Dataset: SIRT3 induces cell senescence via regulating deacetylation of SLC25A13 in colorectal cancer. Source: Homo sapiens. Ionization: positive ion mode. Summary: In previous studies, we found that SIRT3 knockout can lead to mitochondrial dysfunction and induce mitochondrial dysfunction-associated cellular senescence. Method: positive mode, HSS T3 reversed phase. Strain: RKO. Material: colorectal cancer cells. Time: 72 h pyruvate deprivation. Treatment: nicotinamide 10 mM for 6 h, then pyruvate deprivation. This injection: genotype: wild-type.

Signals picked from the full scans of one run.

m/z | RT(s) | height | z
241.1533 | 293 | 3.7e5 | -
305.0962 | 293 | 2.5e5 | -
167.0694 | 294 | 2.7e5 | -
123.0801 | 296 | 4.4e5 | -
159.0644 | 296 | 4.3e5 | -
205.9862 | 298 | 7.5e5 | -
304.2466 | 298 | 2.6e5 | -
101.0597 | 299 | 1.8e6 | -
174.0753 | 301 | 3.7e5 | -
192.0857 | 303 | 1.1e6 | -
164.0558 | 306 | 4.3e5 | -
320.0893 | 309 | 8.5e5 | -
108.0443 | 312 | 1.3e6 | -
258.0530 | 312 | 4.2e5 | -
164.0334 | 312 | 3.5e5 | -
102.0549 | 316 | 3.6e6 | -
163.9394 | 316 | 3.0e6 | -
115.0387 | 316 | 2.0e6 | -
124.0389 | 316 | 1.9e6 | -
181.9499 | 316 | 1.7e6 | -
102.9702 | 316 | 9.3e5 | -
118.0496 | 316 | 6.8e5 | -
120.9805 | 316 | 4.4e5 | -
287.2200 | 316 | 3.3e5 | -
187.0956 | 316 | 2.9e5 | -
175.0957 | 316 | 2.4e5 | -
267.1436 | 318 | 1.2e6 | 1
101.0345 | 318 | 3.6e5 | -
115.0387 | 321 | 1.8e6 | -
314.1216 | 322 | 5.0e5 | -
243.9764 | 325 | 3.2e5 | -
84.9599 | 326 | 9.1e5 | -
221.0910 | 326 | 2.7e5 | -
169.1215 | 326 | 2.5e5 | -
238.0922 | 327 | 4.5e5 | -
115.0387 | 329 | 1.9e6 | -
117.9794 | 330 | 2.5e5 | -
146.9606 | 331 | 2.9e6 | -
303.8821 | 331 | 1.1e6 | -
204.9658 | 331 | 5.6e5 | -
193.9863 | 331 | 5.1e5 | -
252.8715 | 331 | 4.1e5 | -
132.9663 | 331 | 3.9e5 | -
242.0335 | 331 | 3.4e5 | -
126.9550 | 331 | 3.4e5 | -
123.9653 | 331 | 3.4e5 | -
163.9758 | 331 | 3.3e5 | -
223.9964 | 331 | 3.1e5 | -
165.9915 | 331 | 3.0e5 | -
201.9750 | 331 | 2.9e5 | -
258.8852 | 331 | 2.8e5 | -
233.9809 | 331 | 2.6e5 | -
117.9592 | 331 | 2.6e5 | -
113.9634 | 332 | 4.1e6 | -
148.9763 | 332 | 3.8e6 | -
176.9710 | 332 | 3.3e6 | -
116.9716 | 332 | 3.3e6 | -
130.9659 | 332 | 2.4e6 | -
161.9688 | 332 | 1.7e6 | -
177.9914 | 332 | 1.4e6 | -
196.0019 | 332 | 1.3e6 | -
118.9670 | 332 | 1.3e6 | -
175.9758 | 332 | 1.2e6 | -
143.9583 | 332 | 1.1e6 | -
191.9706 | 332 | 8.5e5 | -
280.8663 | 332 | 7.7e5 | -
156.9653 | 332 | 6.9e5 | -
105.9347 | 332 | 6.0e5 | -
220.0382 | 332 | 6.0e5 | -
163.9642 | 332 | 6.0e5 | -
203.9705 | 332 | 5.9e5 | -
133.9495 | 332 | 5.5e5 | -
117.9343 | 332 | 5.0e5 | -
123.9450 | 332 | 4.9e5 | -
275.8873 | 332 | 4.8e5 | -
140.9950 | 332 | 4.7e5 | -
211.2046 | 332 | 4.6e5 | -
145.9537 | 332 | 4.1e5 | -
172.9764 | 332 | 3.7e5 | -
570.7092 | 332 | 3.6e5 | -
105.9550 | 332 | 3.4e5 | -
151.9599 | 332 | 3.2e5 | -
145.9654 | 332 | 2.9e5 | -
162.9681 | 332 | 2.8e5 | -
149.9604 | 332 | 2.6e5 | -
141.9579 | 333 | 3.9e6 | -
220.0805 | 333 | 4.8e5 | -
218.0225 | 333 | 3.5e5 | -
135.9556 | 333 | 3.1e5 | -
168.0072 | 333 | 2.9e5 | -
184.0596 | 333 | 2.4e5 | -
294.1530 | 334 | 9.9e5 | -
238.0485 | 334 | 3.3e5 | -
276.1427 | 334 | 2.7e5 | -
307.1000 | 334 | 2.6e5 | -
125.9858 | 335 | 3.4e5 | -
207.0885 | 337 | 3.9e5 | -
142.1220 | 337 | 3.1e5 | -
183.1483 | 337 | 2.9e5 | -
115.0387 | 338 | 1.9e6 | -
177.9552 | 338 | 4.0e5 | -
139.1223 | 340 | 3.0e5 | -
173.1277 | 341 | 1.6e6 | -
167.1535 | 341 | 9.6e5 | -
362.1536 | 342 | 4.1e5 | -
88.0233 | 342 | 3.7e5 | -
155.0020 | 342 | 2.7e5 | -
359.0153 | 343 | 7.1e5 | 2
542.0654 | 343 | 2.4e5 | -
115.0387 | 346 | 1.6e6 | -
333.5622 | 348 | 3.5e5 | -
309.0819 | 348 | 3.2e5 | -
664.1126 | 349 | 9.2e5 | 1
362.0840 | 349 | 4.2e5 | -
224.0619 | 350 | 2.4e5 | -
115.0387 | 352 | 1.9e6 | -
165.0903 | 352 | 2.7e5 | -
180.1010 | 352 | 2.5e5 | -
427.3758 | 353 | 5.4e5 | -
173.1276 | 354 | 8.9e5 | -
115.0750 | 354 | 4.4e5 | -
88.0840 | 355 | 2.4e5 | -
141.9579 | 356 | 4.0e6 | -
352.0268 | 357 | 2.9e5 | -
203.1381 | 358 | 4.4e5 | -
307.1106 | 358 | 2.6e5 | -
216.0856 | 360 | 2.7e5 | -
161.0953 | 360 | 2.7e5 | -
115.0387 | 361 | 1.6e6 | -
538.1242 | 361 | 3.5e5 | -
89.0347 | 361 | 2.4e5 | -
334.0401 | 362 | 1.4e6 | -
298.5684 | 362 | 1.2e6 | 2
667.0715 | 362 | 6.6e5 | 1
112.0503 | 362 | 6.5e5 | -
76.7697 | 362 | 5.5e5 | -
385.1266 | 362 | 5.2e5 | -
702.0433 | 362 | 4.9e5 | 1
336.0386 | 362 | 4.8e5 | -
352.5234 | 362 | 4.0e5 | -
355.0720 | 362 | 3.8e5 | -
242.5607 | 362 | 3.8e5 | -
307.5641 | 362 | 3.4e5 | -
484.1141 | 363 | 2.1e6 | 1
275.5656 | 363 | 1.3e6 | 2
371.0992 | 363 | 8.5e5 | -
246.1321 | 363 | 4.0e5 | -
383.4991 | 363 | 3.1e5 | -
177.0318 | 363 | 2.6e5 | -
351.5255 | 364 | 9.1e5 | -
339.0547 | 364 | 6.3e5 | -
640.1124 | 364 | 5.8e5 | 2
332.5398 | 364 | 3.3e5 | -
568.1341 | 364 | 2.9e5 | -
335.5417 | 364 | 2.7e5 | -
307.1001 | 365 | 1.7e6 | -
613.1772 | 365 | 4.6e5 | -
306.9041 | 365 | 4.2e5 | -
269.5652 | 365 | 3.8e5 | -
307.2514 | 365 | 3.5e5 | -
84.0432 | 365 | 3.3e5 | -
613.2062 | 365 | 3.3e5 | -
261.1432 | 365 | 3.1e5 | -
333.5369 | 366 | 3.0e6 | -
264.1427 | 366 | 1.2e6 | -
616.1544 | 366 | 7.9e5 | -
307.0578 | 366 | 7.6e5 | -
364.0628 | 366 | 5.3e5 | -
311.1220 | 366 | 3.1e5 | -
244.0803 | 366 | 2.8e5 | -
307.0670 | 367 | 1.7e6 | -
639.6114 | 367 | 1.0e6 | 1
331.5398 | 367 | 3.1e5 | -
307.0473 | 367 | 2.8e5 | -
311.5421 | 368 | 1.9e6 | 2
666.0664 | 368 | 1.2e6 | -
326.0548 | 368 | 6.7e5 | -
303.0290 | 368 | 3.6e5 | -
245.0576 | 368 | 3.1e5 | -
392.0003 | 368 | 3.0e5 | -
147.0645 | 368 | 2.8e5 | -
361.0006 | 368 | 2.7e5 | -
298.1127 | 368 | 2.6e5 | -
334.5343 | 368 | 2.4e5 | -
128.9503 | 369 | 3.7e6 | -
309.0823 | 369 | 1.1e6 | -
335.0409 | 369 | 7.5e5 | -
193.1075 | 369 | 2.9e5 | -
381.0873 | 369 | 2.4e5 | -
445.1176 | 370 | 4.3e5 | -
334.5419 | 371 | 2.6e5 | -
151.9599 | 372 | 2.5e5 | -
362.1535 | 373 | 2.7e5 | -
173.1277 | 374 | 8.8e5 | -
100.1121 | 374 | 3.0e5 | -
166.0491 | 379 | 3.2e5 | -
115.0387 | 379 | 1.6e6 | -
116.1067 | 379 | 8.2e5 | -
167.1535 | 380 | 4.1e5 | -
162.9680 | 380 | 2.7e5 | -
93.0700 | 386 | 6.1e5 | -
202.0152 | 387 | 2.6e5 | -
200.1716 | 388 | 2.5e5 | -
115.0387 | 390 | 2.4e6 | -
131.9737 | 393 | 3.8e6 | -
223.9872 | 393 | 2.7e6 | -
139.9626 | 393 | 1.8e6 | -
149.9397 | 393 | 1.6e6 | -
157.9731 | 393 | 1.3e6 | -
131.9293 | 393 | 1.2e6 | -
192.9785 | 393 | 1.1e6 | -
111.9682 | 393 | 1.1e6 | -
180.9889 | 393 | 1.0e6 | -
97.9687 | 393 | 8.6e5 | -
155.9740 | 393 | 8.2e5 | -
142.9584 | 393 | 6.1e5 | -
241.8826 | 393 | 6.0e5 | -
100.9318 | 393 | 5.9e5 | -
104.1069 | 393 | 4.7e5 | -
259.8931 | 393 | 4.5e5 | -
190.9992 | 393 | 4.0e5 | -
224.9871 | 393 | 2.8e5 | -
243.0181 | 393 | 2.6e5 | -
136.9526 | 394 | 3.7e6 | -
334.0409 | 394 | 1.2e6 | -
308.8983 | 394 | 5.1e5 | -
282.9090 | 394 | 4.7e5 | -
281.2460 | 395 | 2.4e5 | -
115.0387 | 400 | 2.9e6 | -
103.0946 | 400 | 3.4e5 | -
99.5311 | 401 | 6.1e5 | -
97.1012 | 402 | 9.9e5 | -
370.3530 | 403 | 2.6e5 | -
115.0387 | 404 | 3.4e6 | -
256.2621 | 404 | 4.1e5 | -
139.1111 | 404 | 5.8e5 | -
199.1683 | 405 | 1.7e6 | -
111.1166 | 405 | 1.0e6 | -
224.0617 | 405 | 2.8e5 | -
284.0974 | 408 | 3.9e6 | 1
220.0628 | 408 | 4.3e5 | -
138.1352 | 408 | 4.1e5 | -
116.0421 | 408 | 2.4e5 | -
162.0753 | 411 | 3.3e5 | -
149.9397 | 412 | 4.3e6 | -
139.9626 | 412 | 4.2e6 | -
130.9659 | 412 | 2.8e6 | -
157.9731 | 412 | 2.5e6 | -
192.9785 | 412 | 2.3e6 | -
97.9687 | 412 | 2.2e6 | -
202.0151 | 412 | 2.1e6 | -
111.9682 | 412 | 2.1e6 | -
88.9525 | 412 | 1.9e6 | -
89.9400 | 412 | 1.5e6 | -
155.9739 | 412 | 1.5e6 | -
140.9610 | 412 | 1.3e6 | -
308.8983 | 412 | 1.2e6 | -
100.9318 | 412 | 1.0e6 | -
114.9560 | 412 | 9.1e5 | -
172.9765 | 412 | 7.7e5 | -
282.9089 | 412 | 7.0e5 | -
176.9836 | 412 | 6.6e5 | -
105.9347 | 412 | 6.4e5 | -
177.9554 | 412 | 6.3e5 | -
158.9714 | 412 | 6.3e5 | -
104.1070 | 412 | 6.0e5 | -
140.9506 | 412 | 5.9e5 | -
117.9454 | 412 | 5.6e5 | -
181.9873 | 412 | 4.9e5 | -
123.9450 | 412 | 4.4e5 | -
188.9776 | 412 | 4.3e5 | -
135.9557 | 412 | 4.2e5 | -
116.9514 | 412 | 3.5e5 | -
123.9653 | 412 | 2.6e5 | -
120.9646 | 412 | 2.5e5 | -
88.0840 | 413 | 2.5e5 | -
258.1071 | 414 | 1.0e6 | -
112.0504 | 416 | 1.5e6 | -
79.0182 | 418 | 5.0e5 | -
88.0233 | 418 | 3.2e5 | -
323.0621 | 418 | 2.9e5 | -
221.1525 | 419 | 7.4e5 | -
186.9917 | 419 | 4.2e5 | -
83.0858 | 421 | 9.0e5 | -
203.1380 | 421 | 2.8e5 | -
385.1267 | 424 | 6.7e5 | -
140.0699 | 424 | 6.3e5 | -
201.0645 | 424 | 3.7e5 | -
193.0672 | 425 | 2.7e6 | 2
101.0597 | 425 | 1.9e6 | -
357.2978 | 425 | 2.4e5 | -
170.0645 | 427 | 9.0e5 | -
115.0750 | 427 | 6.3e5 | -
189.1225 | 428 | 5.1e5 | -
261.1431 | 428 | 3.0e5 | -
88.0233 | 429 | 2.5e5 | -
200.9714 | 430 | 4.3e6 | -
108.9581 | 430 | 3.4e6 | -
223.9872 | 430 | 3.1e6 | -
149.9397 | 430 | 2.3e6 | -
139.9626 | 430 | 2.3e6 | -
157.9731 | 430 | 1.7e6 | -
192.9785 | 430 | 1.7e6 | -
131.9293 | 430 | 1.4e6 | -
111.9682 | 430 | 1.4e6 | -
136.0209 | 430 | 1.4e6 | -
180.9889 | 430 | 1.4e6 | -
142.9613 | 430 | 1.2e6 | -
97.9687 | 430 | 1.2e6 | -
88.9525 | 430 | 1.1e6 | -
155.9739 | 430 | 1.1e6 | -
308.8983 | 430 | 8.7e5 | -
142.9584 | 430 | 8.4e5 | -
100.9318 | 430 | 7.1e5 | -
259.8931 | 430 | 6.4e5 | -
241.8825 | 430 | 6.3e5 | -
91.9482 | 430 | 4.7e5 | -
132.9581 | 430 | 4.0e5 | -
130.9785 | 430 | 3.4e5 | -
96.9608 | 430 | 3.1e5 | -
141.9827 | 430 | 2.9e5 | -
176.9836 | 431 | 5.2e5 | -
98.9613 | 431 | 4.4e5 | -
282.9088 | 431 | 4.2e5 | -
84.0836 | 431 | 4.0e5 | -
269.2096 | 431 | 3.5e5 | -
180.1010 | 431 | 2.4e5 | -
82.0735 | 433 | 5.4e5 | -
191.0230 | 433 | 2.8e5 | -
117.0907 | 434 | 1.1e6 | -
114.0660 | 435 | 2.5e6 | -
115.0387 | 435 | 2.0e6 | -
137.1318 | 437 | 3.2e6 | -
271.2616 | 437 | 2.7e5 | -
251.0625 | 437 | 2.5e5 | -
239.1013 | 438 | 5.5e5 | -
151.0607 | 438 | 4.6e5 | -
129.1269 | 440 | 5.3e5 | -
299.2565 | 441 | 2.9e5 | -
84.0559 | 441 | 2.8e5 | -
98.0965 | 442 | 1.8e6 | -
104.1069 | 442 | 1.1e6 | -
115.0750 | 442 | 6.6e5 | -
118.0682 | 442 | 2.7e5 | -
152.0811 | 442 | 2.4e5 | -
100.0838 | 444 | 9.4e5 | -
151.1110 | 444 | 2.9e5 | -
297.2407 | 444 | 2.6e5 | -
109.1010 | 445 | 1.5e6 | -
121.1220 | 445 | 1.8e6 | 1
91.0575 | 445 | 1.1e6 | -
244.0803 | 445 | 7.5e5 | -
103.1117 | 445 | 5.5e5 | -
169.0851 | 445 | 3.1e5 | -
81.0450 | 445 | 2.9e5 | -
171.1371 | 445 | 2.5e5 | -
85.0780 | 446 | 3.3e5 | -
359.3134 | 446 | 2.5e5 | -
237.2200 | 446 | 2.4e5 | -
137.0703 | 447 | 1.0e6 | -
278.0855 | 447 | 4.0e5 | -
284.2649 | 448 | 2.5e5 | -
147.0757 | 449 | 4.0e5 | -
198.0751 | 449 | 2.4e5 | -
115.0750 | 450 | 5.2e5 | -
283.2616 | 453 | 9.2e5 | -
194.0803 | 453 | 2.4e5 | -
148.0597 | 453 | 1.1e6 | -
120.0652 | 453 | 6.5e5 | -
331.2824 | 454 | 3.7e5 | -
98.9842 | 455 | 2.5e6 | -
255.2304 | 455 | 7.7e5 | -
115.0749 | 456 | 5.4e5 | -
253.2148 | 456 | 2.4e5 | -
132.0762 | 457 | 2.3e6 | -
103.0753 | 459 | 1.8e6 | -
223.0625 | 459 | 1.7e6 | -
391.2820 | 459 | 5.3e5 | -
218.0225 | 459 | 4.0e5 | -
372.0991 | 459 | 3.0e5 | -
87.0806 | 460 | 3.7e6 | -
297.0808 | 460 | 4.9e5 | -
145.9654 | 460 | 2.8e5 | -
160.1073 | 461 | 9.2e5 | -
248.0328 | 463 | 2.4e5 | -
202.0109 | 465 | 3.0e5 | -
164.0415 | 465 | 2.7e5 | -
219.0177 | 466 | 1.8e6 | -
126.9550 | 466 | 4.2e5 | -
366.1310 | 466 | 3.9e5 | -
159.9641 | 466 | 3.5e5 | -
199.0120 | 466 | 3.4e5 | -
261.0643 | 467 | 2.4e5 | -
160.0749 | 468 | 5.0e5 | -
133.9495 | 468 | 4.1e5 | -
143.0809 | 468 | 3.6e5 | -
167.1059 | 468 | 2.5e5 | -
142.0969 | 469 | 6.0e5 | -
119.0852 | 469 | 7.0e5 | -
115.0749 | 469 | 5.6e5 | -
